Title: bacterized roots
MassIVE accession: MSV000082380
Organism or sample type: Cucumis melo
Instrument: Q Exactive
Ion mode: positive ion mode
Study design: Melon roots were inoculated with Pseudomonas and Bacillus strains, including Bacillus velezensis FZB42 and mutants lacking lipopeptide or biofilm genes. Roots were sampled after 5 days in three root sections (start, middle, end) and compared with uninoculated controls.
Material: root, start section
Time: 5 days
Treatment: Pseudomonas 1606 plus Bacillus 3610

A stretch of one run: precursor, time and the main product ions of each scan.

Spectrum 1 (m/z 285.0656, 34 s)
mz 85.0286 rel 0.07
mz 86.0319 rel 0.05
mz 88.0217 rel 0.47
mz 89.0251 rel 0.19
mz 122.0094 rel 1.00
mz 123.0138 rel 0.37
mz 137.0598 rel 0.13
mz 138.0632 rel 0.11
mz 139.0652 rel 0.13
mz 156.0768 rel 0.05

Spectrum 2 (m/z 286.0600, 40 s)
mz 85.0286 rel 0.08
mz 88.0217 rel 0.26
mz 90.0174 rel 0.20
mz 97.0285 rel 0.02
mz 116.0706 rel 0.03
mz 122.0092 rel 0.15
mz 123.0439 rel 0.02
mz 124.0052 rel 1.00
mz 124.0394 rel 0.03
mz 173.0926 rel 0.03

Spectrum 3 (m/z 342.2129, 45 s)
mz 89.0598 rel 0.15
mz 116.0710 rel 0.02
mz 117.0910 rel 0.09
mz 135.1016 rel 1.00
mz 342.2125 rel 0.17

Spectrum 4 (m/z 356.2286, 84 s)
mz 117.0910 rel 0.22
mz 131.1070 rel 0.25
mz 149.1174 rel 1.00
mz 356.2281 rel 0.11

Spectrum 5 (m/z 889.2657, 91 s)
mz 107.0493 rel 0.24
mz 193.0022 rel 0.16
mz 219.0183 rel 0.35
mz 237.0287 rel 0.13
mz 277.0235 rel 0.46
mz 295.0337 rel 0.42
mz 383.0654 rel 1.00
mz 441.1079 rel 0.08
mz 459.0808 rel 0.06
mz 487.1150 rel 0.06

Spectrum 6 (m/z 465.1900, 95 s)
mz 107.0492 rel 0.16
mz 108.0528 rel 0.07
mz 128.1634 rel 0.01
mz 192.2035 rel 0.01
mz 293.3113 rel 0.01
mz 333.1529 rel 0.12
mz 452.6717 rel 0.01
mz 465.1950 rel 1.00

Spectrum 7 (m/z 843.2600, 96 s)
mz 107.0491 rel 0.23
mz 193.0020 rel 0.10
mz 219.0178 rel 0.30
mz 237.0281 rel 0.20
mz 239.0233 rel 0.05
mz 277.0223 rel 0.47
mz 281.0336 rel 0.06
mz 295.0336 rel 0.42
mz 383.0652 rel 1.00
mz 459.0799 rel 0.24

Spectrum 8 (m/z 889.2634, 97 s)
mz 107.0494 rel 0.42
mz 193.0028 rel 0.15
mz 219.0180 rel 0.33
mz 237.0283 rel 0.16
mz 277.0231 rel 0.59
mz 295.0328 rel 0.44
mz 383.0661 rel 1.00
mz 441.1072 rel 0.16
mz 459.0818 rel 0.13
mz 487.1094 rel 0.07

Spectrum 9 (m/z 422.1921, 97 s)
mz 107.0493 rel 1.00
mz 108.0526 rel 0.37
mz 109.0550 rel 0.12

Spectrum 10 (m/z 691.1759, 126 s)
mz 107.0492 rel 0.56
mz 173.0123 rel 1.00
mz 191.0228 rel 0.32
mz 201.0070 rel 0.50
mz 219.0174 rel 0.37
mz 233.0334 rel 0.41
mz 257.0335 rel 0.73
mz 275.0439 rel 0.59
mz 317.0546 rel 0.58
mz 377.0764 rel 0.60

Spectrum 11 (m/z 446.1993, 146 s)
mz 76.0219 rel 0.11
mz 115.0545 rel 0.02
mz 116.0167 rel 0.03
mz 117.0699 rel 1.00
mz 139.1113 rel 0.11
mz 144.0113 rel 0.02
mz 162.0222 rel 0.13
mz 179.0484 rel 0.16
mz 233.0589 rel 0.04
mz 308.0918 rel 0.03

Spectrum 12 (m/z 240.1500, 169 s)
mz 91.0543 rel 0.77
mz 148.0889 rel 0.29
mz 240.1517 rel 1.00
